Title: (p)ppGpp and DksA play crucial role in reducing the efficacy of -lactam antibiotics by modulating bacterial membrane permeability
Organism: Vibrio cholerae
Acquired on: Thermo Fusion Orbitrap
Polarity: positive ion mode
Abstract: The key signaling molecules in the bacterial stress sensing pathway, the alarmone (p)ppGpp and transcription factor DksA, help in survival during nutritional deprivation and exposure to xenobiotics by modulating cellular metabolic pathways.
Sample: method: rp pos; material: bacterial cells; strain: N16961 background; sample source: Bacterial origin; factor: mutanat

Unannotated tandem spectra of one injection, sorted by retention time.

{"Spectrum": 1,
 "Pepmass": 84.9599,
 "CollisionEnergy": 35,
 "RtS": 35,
 "msms": {"71.8981": 885, "71.5050": 892, "66.3187": 916, "61.1014": 999, "54.2933": 917}}

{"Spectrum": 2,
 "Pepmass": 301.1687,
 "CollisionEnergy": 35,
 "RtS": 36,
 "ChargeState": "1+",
 "msms": {"254.9002": 174, "204.9227": 83, "186.9125": 999, "167.0380": 71, "164.9306": 540, "107.0681": 68, "96.9220": 289, "91.0772": 64, "80.9481": 76, "72.0810": 210, "57.9302": 61}}

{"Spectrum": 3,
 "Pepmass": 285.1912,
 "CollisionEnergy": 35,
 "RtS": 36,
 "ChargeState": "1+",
 "msms": {"260.9303": 142, "218.7739": 148, "191.1589": 149, "183.1826": 143, "90.9770": 449, "81.0699": 163, "80.9483": 999, "63.9650": 157}}

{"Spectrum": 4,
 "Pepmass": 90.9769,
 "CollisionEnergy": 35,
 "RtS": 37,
 "msms": {"90.9769": 272, "64.2264": 183, "62.9821": 999, "62.3628": 164, "58.2313": 166, "56.5558": 149, "50.4811": 169}}

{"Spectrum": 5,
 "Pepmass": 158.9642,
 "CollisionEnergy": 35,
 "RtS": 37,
 "msms": {"90.9771": 999}}

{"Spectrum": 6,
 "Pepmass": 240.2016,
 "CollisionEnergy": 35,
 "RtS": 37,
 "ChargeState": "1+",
 "msms": {"240.2021": 805, "114.8934": 999, "112.8963": 868, "77.9890": 167}}

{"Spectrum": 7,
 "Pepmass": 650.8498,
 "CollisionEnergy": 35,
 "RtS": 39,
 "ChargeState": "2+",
 "msms": {"530.6817": 59, "398.7419": 40, "302.8296": 48, "288.7696": 54, "272.7958": 52, "244.8714": 39, "222.8683": 45, "196.8791": 38, "173.5487": 97, "116.8911": 43, "114.8935": 334, "112.8962": 999, "98.9194": 71, "96.9222": 255}}

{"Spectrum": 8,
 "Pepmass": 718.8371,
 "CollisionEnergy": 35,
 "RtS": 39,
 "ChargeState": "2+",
 "msms": {"869.0679": 57, "566.6132": 50, "492.5416": 49, "334.7773": 74, "319.7372": 50, "318.8047": 113, "260.8454": 61, "196.8786": 77, "180.9046": 82, "116.8914": 73, "114.8935": 494, "112.8962": 999, "96.9220": 121, "69.7998": 52}}

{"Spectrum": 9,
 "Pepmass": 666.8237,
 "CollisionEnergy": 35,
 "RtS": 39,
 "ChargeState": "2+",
 "msms": {"460.0759": 74, "432.6965": 92, "430.6980": 68, "402.7870": 67, "282.4350": 70, "271.0839": 65, "260.8442": 68, "256.8210": 84, "196.8786": 78, "180.9039": 73, "114.8936": 363, "112.8962": 999, "82.9451": 74, "80.9481": 160}}

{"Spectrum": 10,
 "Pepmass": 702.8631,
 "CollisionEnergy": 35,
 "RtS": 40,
 "msms": {"580.9660": 90, "405.8451": 91, "340.6709": 87, "270.9602": 83, "238.8892": 98, "222.9154": 126, "196.8785": 203, "180.9050": 114, "114.8935": 507, "112.8961": 999, "98.9195": 114, "96.9222": 198}}

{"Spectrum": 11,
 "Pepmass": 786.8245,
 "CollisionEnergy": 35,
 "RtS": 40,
 "msms": {"757.4081": 146, "364.0823": 127, "276.1526": 169, "123.8958": 130, "114.8933": 361, "112.8962": 999, "107.0443": 138, "80.9482": 131, "50.0611": 131}}

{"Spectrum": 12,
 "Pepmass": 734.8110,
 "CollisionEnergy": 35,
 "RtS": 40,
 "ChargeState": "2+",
 "msms": {"1318.0857": 163, "536.6000": 166, "483.0472": 160, "426.3422": 147, "374.7994": 153, "333.3077": 145, "312.6214": 151, "170.1102": 152, "149.9585": 149, "143.7240": 153, "135.4541": 148, "114.8934": 403, "112.8961": 999, "75.8702": 159}}

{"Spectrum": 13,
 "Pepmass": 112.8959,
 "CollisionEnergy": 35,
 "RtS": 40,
 "msms": {"95.0857": 868, "88.0601": 274, "70.0290": 450, "67.0544": 999, "63.9322": 287, "63.0891": 291, "63.0190": 369, "61.0016": 351}}

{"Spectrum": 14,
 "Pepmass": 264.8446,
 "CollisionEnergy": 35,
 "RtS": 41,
 "msms": {"185.0205": 497, "177.6064": 424, "170.4925": 422, "156.0006": 535, "146.4978": 406, "128.3225": 497, "116.2715": 450, "113.2607": 519, "80.9481": 999, "77.3909": 426, "68.1720": 538, "56.7782": 545}}

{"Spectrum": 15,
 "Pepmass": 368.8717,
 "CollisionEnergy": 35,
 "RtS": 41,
 "msms": {"332.1221": 999, "151.8958": 972, "151.0873": 984, "86.0475": 960, "67.8974": 879, "52.0001": 942}}

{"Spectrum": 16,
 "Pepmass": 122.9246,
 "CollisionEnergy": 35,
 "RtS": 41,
 "msms": {"81.0701": 999, "80.0498": 430, "63.0764": 349}}

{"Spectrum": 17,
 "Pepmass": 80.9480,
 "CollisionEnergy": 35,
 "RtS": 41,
 "msms": {"79.0547": 999, "53.0388": 522}}

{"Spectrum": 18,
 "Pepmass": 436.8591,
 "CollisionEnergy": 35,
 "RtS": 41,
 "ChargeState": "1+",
 "msms": {"192.0250": 999, "174.9982": 37, "174.0148": 70, "142.9486": 292, "62.9819": 38}}

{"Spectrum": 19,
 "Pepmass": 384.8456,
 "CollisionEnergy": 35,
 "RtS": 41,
 "msms": {"380.2145": 250, "281.1253": 287, "269.1105": 272, "238.0457": 515, "195.0034": 999, "164.9305": 453, "155.1469": 259, "99.0228": 233}}

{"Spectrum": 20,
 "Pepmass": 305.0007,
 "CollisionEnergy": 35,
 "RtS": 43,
 "msms": {"207.0254": 885, "190.0171": 999, "183.8059": 817, "171.9352": 844, "89.0888": 903}}

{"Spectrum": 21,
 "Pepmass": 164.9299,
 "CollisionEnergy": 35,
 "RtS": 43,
 "msms": {"118.0864": 776, "109.1017": 784, "95.0497": 787, "67.0546": 999, "56.9424": 898, "56.0497": 779}}

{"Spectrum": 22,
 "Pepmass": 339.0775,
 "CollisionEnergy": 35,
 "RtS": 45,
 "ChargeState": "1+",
 "msms": {"312.9453": 71, "267.9625": 89, "223.8784": 64, "192.0250": 999, "186.0900": 76, "174.9980": 96, "135.1119": 65, "95.1003": 68, "62.9819": 72}}

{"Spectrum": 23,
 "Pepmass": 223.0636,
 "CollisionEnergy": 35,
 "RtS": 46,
 "msms": {"112.0511": 999, "95.0245": 32}}

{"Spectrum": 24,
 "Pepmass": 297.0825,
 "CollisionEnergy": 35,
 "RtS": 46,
 "msms": {"283.0314": 999, "281.0521": 882, "268.9791": 92, "267.0000": 608, "265.0212": 93, "225.0434": 277, "216.8707": 88, "206.1100": 82, "97.0489": 75, "94.9719": 77, "91.0576": 303, "73.0473": 592}}

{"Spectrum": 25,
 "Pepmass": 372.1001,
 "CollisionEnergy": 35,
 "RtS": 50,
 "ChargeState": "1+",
 "msms": {"356.0720": 731, "355.0711": 97, "300.0638": 54, "286.0108": 687, "285.0107": 372, "269.9797": 208, "268.9792": 166, "92.0611": 62, "92.0572": 156, "91.0579": 919, "74.0504": 85, "74.0468": 166, "73.0472": 999, "61.0108": 45}}

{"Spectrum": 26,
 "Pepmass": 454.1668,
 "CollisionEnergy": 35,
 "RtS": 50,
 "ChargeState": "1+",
 "msms": {"233.1139": 999, "149.9823": 397, "115.0869": 416, "112.0510": 835, "54.0425": 324}}

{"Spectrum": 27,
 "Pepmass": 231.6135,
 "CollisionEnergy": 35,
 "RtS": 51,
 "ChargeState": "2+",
 "msms": {"302.1358": 120, "262.1407": 262, "244.1301": 98, "239.1033": 62, "199.1084": 275, "173.0927": 191, "153.1028": 49, "129.0744": 51, "128.0712": 999, "90.0555": 63, "84.0812": 59, "84.0448": 94, "82.0656": 498, "70.0655": 57}}

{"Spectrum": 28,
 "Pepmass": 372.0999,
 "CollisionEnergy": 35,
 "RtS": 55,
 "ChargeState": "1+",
 "msms": {"356.0719": 814, "355.0704": 112, "300.0625": 47, "286.0106": 672, "285.0108": 411, "269.9788": 218, "268.9793": 168, "268.0007": 53, "92.0610": 102, "92.0572": 137, "91.0578": 923, "74.0504": 98, "74.0468": 140, "73.0472": 999}}

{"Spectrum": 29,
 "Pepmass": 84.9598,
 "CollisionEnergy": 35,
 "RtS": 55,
 "msms": {"71.9131": 902, "56.9651": 999, "50.0223": 880}}

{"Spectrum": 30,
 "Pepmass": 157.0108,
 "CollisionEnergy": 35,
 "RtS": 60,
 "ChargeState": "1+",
 "msms": {"79.0218": 999, "63.9981": 150, "61.0110": 61}}

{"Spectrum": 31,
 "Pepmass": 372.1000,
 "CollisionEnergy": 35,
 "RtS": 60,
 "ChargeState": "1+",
 "msms": {"356.0717": 788, "355.0709": 124, "300.0638": 72, "286.0104": 682, "285.0107": 498, "269.9796": 219, "268.9792": 153, "267.0001": 62, "92.0610": 111, "92.0572": 131, "91.0579": 949, "74.0506": 90, "74.0469": 148, "73.0472": 999}}

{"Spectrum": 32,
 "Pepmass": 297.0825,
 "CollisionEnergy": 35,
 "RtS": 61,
 "msms": {"289.6819": 101, "283.0312": 999, "281.0521": 744, "267.0001": 802, "265.0994": 97, "265.0207": 148, "225.0434": 344, "107.9931": 102, "91.0576": 423, "81.0700": 119, "79.0212": 111, "73.0472": 713, "56.9487": 104, "50.0427": 116}}

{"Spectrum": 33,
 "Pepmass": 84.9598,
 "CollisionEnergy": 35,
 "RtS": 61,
 "msms": {"75.2245": 882, "73.1337": 999, "70.4753": 876, "66.7226": 733, "66.4166": 884, "66.3840": 890, "66.2341": 808, "64.8802": 866, "63.0007": 779, "62.9479": 779}}

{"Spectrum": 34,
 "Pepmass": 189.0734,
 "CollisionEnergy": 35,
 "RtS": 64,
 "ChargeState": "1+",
 "msms": {"189.0741": 999, "149.9967": 674, "149.9581": 461, "133.1014": 473, "84.0811": 862, "70.8806": 370}}

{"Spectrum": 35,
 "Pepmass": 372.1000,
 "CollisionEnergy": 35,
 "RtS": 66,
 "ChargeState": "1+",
 "msms": {"356.0718": 737, "355.0717": 114, "300.0638": 44, "286.0107": 717, "285.0107": 405, "269.9789": 190, "268.9794": 177, "92.0607": 74, "92.0569": 165, "91.0578": 968, "74.0505": 102, "74.0464": 160, "73.0472": 999, "61.0105": 38}}

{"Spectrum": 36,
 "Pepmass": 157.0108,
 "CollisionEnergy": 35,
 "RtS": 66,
 "msms": {"79.0218": 999, "63.9981": 149, "61.0110": 58}}

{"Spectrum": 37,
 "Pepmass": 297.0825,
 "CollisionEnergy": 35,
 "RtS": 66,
 "msms": {"283.0314": 991, "281.0520": 953, "273.0485": 118, "267.0000": 999, "265.0202": 150, "229.0012": 134, "225.0433": 348, "91.0576": 468, "89.0106": 106, "79.0214": 201, "73.0472": 936}}

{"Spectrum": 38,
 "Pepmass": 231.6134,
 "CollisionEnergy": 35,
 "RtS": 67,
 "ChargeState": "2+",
 "msms": {"302.1361": 122, "262.1406": 300, "244.1306": 100, "239.1037": 59, "199.1083": 259, "173.0927": 222, "153.1027": 59, "129.0743": 70, "128.0711": 999, "90.0552": 62, "84.0448": 89, "82.0656": 527, "79.0216": 79, "55.0545": 59}}

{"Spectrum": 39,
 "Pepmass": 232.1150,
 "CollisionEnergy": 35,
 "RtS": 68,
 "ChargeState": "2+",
 "msms": {"302.1362": 102, "262.1405": 218, "244.1305": 94, "199.1084": 257, "173.5364": 48, "173.0925": 211, "152.0576": 46, "129.0747": 81, "128.0711": 999, "90.0554": 81, "84.0812": 60, "84.0449": 88, "83.0690": 44, "82.0655": 540}}

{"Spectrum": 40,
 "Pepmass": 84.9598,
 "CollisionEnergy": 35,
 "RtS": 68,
 "msms": {"76.6644": 999, "73.8913": 766}}

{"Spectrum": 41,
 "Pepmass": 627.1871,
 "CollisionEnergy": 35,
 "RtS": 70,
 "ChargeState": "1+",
 "msms": {"325.0892": 307, "174.0392": 999}}

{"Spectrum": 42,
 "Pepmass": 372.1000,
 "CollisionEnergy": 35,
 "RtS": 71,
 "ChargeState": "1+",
 "msms": {"356.0717": 756, "355.0715": 110, "300.0623": 63, "299.0623": 50, "286.0106": 763, "285.0108": 390, "269.9792": 200, "268.9793": 164, "92.0607": 121, "92.0570": 152, "91.0578": 921, "74.0505": 101, "74.0468": 166, "73.0472": 999}}

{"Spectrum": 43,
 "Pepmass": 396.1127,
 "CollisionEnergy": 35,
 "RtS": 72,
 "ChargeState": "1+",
 "msms": {"174.0393": 999, "112.0509": 57}}

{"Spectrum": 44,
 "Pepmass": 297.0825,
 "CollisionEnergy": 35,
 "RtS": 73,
 "msms": {"283.0311": 999, "281.0521": 647, "266.9996": 785, "265.0212": 118, "225.0431": 309, "165.8038": 87, "113.1342": 89, "97.1017": 92, "91.0606": 82, "91.0578": 458, "73.0472": 744, "56.0011": 81}}

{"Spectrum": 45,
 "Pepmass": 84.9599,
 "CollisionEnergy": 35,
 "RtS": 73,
 "msms": {"67.0544": 999, "53.0687": 918, "51.9480": 960, "50.9062": 767}}

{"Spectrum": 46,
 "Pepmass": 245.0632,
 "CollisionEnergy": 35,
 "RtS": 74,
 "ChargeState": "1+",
 "msms": {"245.0640": 999, "209.0563": 90, "202.9756": 143, "191.0457": 54, "184.9648": 142, "155.0458": 88, "130.1241": 50, "125.0350": 99, "113.0541": 46, "112.0509": 98, "84.0448": 44, "55.9273": 42}}

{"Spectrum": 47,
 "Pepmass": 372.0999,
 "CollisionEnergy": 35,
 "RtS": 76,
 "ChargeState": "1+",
 "msms": {"356.0717": 945, "355.0717": 151, "300.0624": 51, "286.0105": 791, "285.0106": 509, "269.9791": 229, "268.9796": 150, "92.0608": 85, "92.0570": 159, "91.0578": 999, "74.0502": 81, "74.0464": 103, "73.0472": 963, "61.0105": 52}}

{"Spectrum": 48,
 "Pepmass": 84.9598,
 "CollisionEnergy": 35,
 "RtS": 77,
 "msms": {"66.7659": 862, "60.9324": 974, "58.6576": 931, "58.4752": 936, "56.9648": 878, "56.6241": 749, "56.1831": 810, "53.4975": 999, "51.5606": 836, "51.2535": 826}}

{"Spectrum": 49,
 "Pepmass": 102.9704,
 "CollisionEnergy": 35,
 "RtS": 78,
 "msms": {"84.9599": 867, "80.0724": 311, "64.0573": 272, "56.9649": 999, "54.9918": 280}}

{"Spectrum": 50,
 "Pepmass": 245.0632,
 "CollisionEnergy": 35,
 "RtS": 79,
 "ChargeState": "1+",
 "msms": {"245.0644": 999, "194.0323": 191, "148.8623": 178, "65.0046": 168}}

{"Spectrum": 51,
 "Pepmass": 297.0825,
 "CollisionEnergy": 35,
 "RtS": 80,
 "msms": {"283.0316": 999, "281.0521": 760, "267.0003": 823, "265.0219": 158, "264.7492": 131, "225.0445": 118, "122.9749": 95, "91.0576": 330, "73.0471": 735}}

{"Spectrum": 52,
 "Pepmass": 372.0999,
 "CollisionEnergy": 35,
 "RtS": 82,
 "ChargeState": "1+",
 "msms": {"356.0719": 643, "355.0717": 74, "300.0633": 49, "286.0109": 682, "285.0107": 406, "269.9792": 181, "268.9796": 153, "167.0558": 42, "92.0610": 95, "92.0572": 129, "91.0579": 924, "74.0505": 104, "74.0468": 166, "73.0472": 999}}

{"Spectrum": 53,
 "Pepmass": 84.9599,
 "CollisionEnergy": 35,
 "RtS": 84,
 "msms": {"79.3364": 678, "73.3151": 690, "59.0335": 661, "56.9651": 999, "53.6987": 722, "50.2342": 790}}

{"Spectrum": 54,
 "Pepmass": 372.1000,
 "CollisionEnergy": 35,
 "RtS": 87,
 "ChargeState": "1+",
 "msms": {"356.0718": 733, "355.0701": 92, "300.0635": 71, "286.0107": 672, "285.0108": 446, "269.9789": 203, "268.9794": 141, "92.0608": 85, "92.0570": 155, "91.0578": 961, "74.0505": 80, "74.0468": 113, "73.0472": 999, "61.0105": 49}}

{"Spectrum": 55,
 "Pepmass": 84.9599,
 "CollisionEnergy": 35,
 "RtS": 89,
 "msms": {"59.9925": 762, "59.7837": 814, "56.9651": 999}}

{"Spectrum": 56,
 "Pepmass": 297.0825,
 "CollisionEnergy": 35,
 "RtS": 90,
 "msms": {"283.0314": 893, "281.0525": 707, "267.0000": 999, "265.0199": 108, "225.0436": 230, "141.8564": 77, "137.1457": 79, "121.0289": 81, "91.0577": 384, "73.0473": 743, "56.9380": 83, "56.0723": 79, "54.0567": 115}}

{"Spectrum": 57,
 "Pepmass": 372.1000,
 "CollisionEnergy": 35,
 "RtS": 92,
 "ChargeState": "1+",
 "msms": {"356.0717": 613, "355.0715": 89, "300.0631": 59, "286.0107": 628, "285.0106": 418, "269.9790": 246, "268.9795": 164, "268.0000": 49, "92.0609": 61, "92.0572": 133, "91.0578": 947, "74.0504": 96, "74.0468": 154, "73.0472": 999}}

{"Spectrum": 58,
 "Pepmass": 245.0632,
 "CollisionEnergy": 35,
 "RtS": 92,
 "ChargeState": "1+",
 "msms": {"245.0641": 999, "130.1698": 42, "109.8898": 44, "67.0245": 49}}

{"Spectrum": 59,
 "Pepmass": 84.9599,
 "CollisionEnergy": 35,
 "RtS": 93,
 "msms": {"76.5630": 999, "74.4581": 947, "66.5057": 999}}

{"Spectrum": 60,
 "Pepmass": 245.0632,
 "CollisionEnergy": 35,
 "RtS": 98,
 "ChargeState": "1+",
 "msms": {"245.0640": 999, "167.1536": 434, "134.0451": 446, "84.0446": 596, "63.9437": 334}}
